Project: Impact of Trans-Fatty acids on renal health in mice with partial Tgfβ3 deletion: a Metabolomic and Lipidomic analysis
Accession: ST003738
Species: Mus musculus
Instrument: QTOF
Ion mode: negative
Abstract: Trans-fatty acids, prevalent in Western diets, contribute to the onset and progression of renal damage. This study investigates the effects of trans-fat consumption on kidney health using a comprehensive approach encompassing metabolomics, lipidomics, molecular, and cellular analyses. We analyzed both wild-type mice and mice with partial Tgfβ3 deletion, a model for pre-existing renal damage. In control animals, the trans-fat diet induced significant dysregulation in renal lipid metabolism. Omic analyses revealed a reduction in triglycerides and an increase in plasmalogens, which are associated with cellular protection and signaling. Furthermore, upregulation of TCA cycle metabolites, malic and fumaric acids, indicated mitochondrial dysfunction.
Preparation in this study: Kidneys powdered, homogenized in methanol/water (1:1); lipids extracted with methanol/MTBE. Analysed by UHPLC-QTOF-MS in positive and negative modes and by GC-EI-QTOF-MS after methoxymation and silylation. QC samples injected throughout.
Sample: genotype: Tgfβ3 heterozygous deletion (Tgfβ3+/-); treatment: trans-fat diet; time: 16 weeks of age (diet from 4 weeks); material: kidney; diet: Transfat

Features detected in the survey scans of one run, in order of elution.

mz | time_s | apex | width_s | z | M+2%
901.501 | 985 | 1.8e3 | 61 | - | -
872.612 | 985 | 1.1e3 | 25 | - | -
911.542 | 986 | 2.5e3 | 8 | 1 | -
860.541 | 986 | 2.5e3 | 14 | - | -
920.472 | 986 | 2.1e3 | 14 | 1 | -
987.460 | 986 | 8.5e2 | 12 | - | -
956.519 | 986 | 8.4e2 | 28 | - | -
978.506 | 987 | 1.9e3 | 18 | 1 | -
919.468 | 987 | 1.8e3 | 18 | - | -
962.469 | 987 | 1.2e3 | 57 | - | -
988.461 | 987 | 1.0e3 | 16 | - | -
871.570 | 988 | 1.6e3 | 18 | - | -
972.495 | 988 | 1.0e3 | 25 | - | -
1046.494 | 988 | 9.1e2 | 22 | - | -
942.561 | 988 | 8.9e2 | 20 | - | -
927.573 | 989 | 9.7e2 | 37 | - | -
780.558 | 990 | 3.1e3 | 22 | 1 | 29
871.607 | 990 | 1.9e3 | 24 | - | -
928.531 | 990 | 1.1e3 | 19 | - | -
924.497 | 990 | 8.6e2 | 54 | - | -
874.578 | 991 | 2.0e3 | 36 | 1 | -
890.596 | 991 | 1.5e3 | 26 | 1 | -
1002.708 | 991 | 9.4e2 | 9 | - | -
723.501 | 991 | 8.6e2 | 34 | - | -
662.572 | 992 | 2.5e3 | 12 | 1 | -
1178.780 | 992 | 1.1e3 | 13 | - | -
846.666 | 993 | 2.7e3 | 11 | 1 | -
738.560 | 993 | 2.3e3 | 26 | - | -
795.544 | 993 | 1.6e3 | 20 | - | -
756.075 | 993 | 9.5e2 | 93 | - | -
871.596 | 995 | 1.4e3 | 16 | - | -
852.655 | 995 | 1.3e3 | 30 | - | -
747.560 | 995 | 1.3e3 | 12 | - | -
990.709 | 996 | 2.7e3 | 13 | 1 | -
895.472 | 996 | 2.2e3 | 18 | 1 | 58
1022.495 | 996 | 1.3e3 | 16 | - | -
924.587 | 997 | 2.0e3 | 80 | - | -
926.571 | 997 | 1.6e3 | 50 | - | -
110.982 | 997 | 1.3e3 | 17 | - | -
730.572 | 997 | 1.3e3 | 40 | - | -
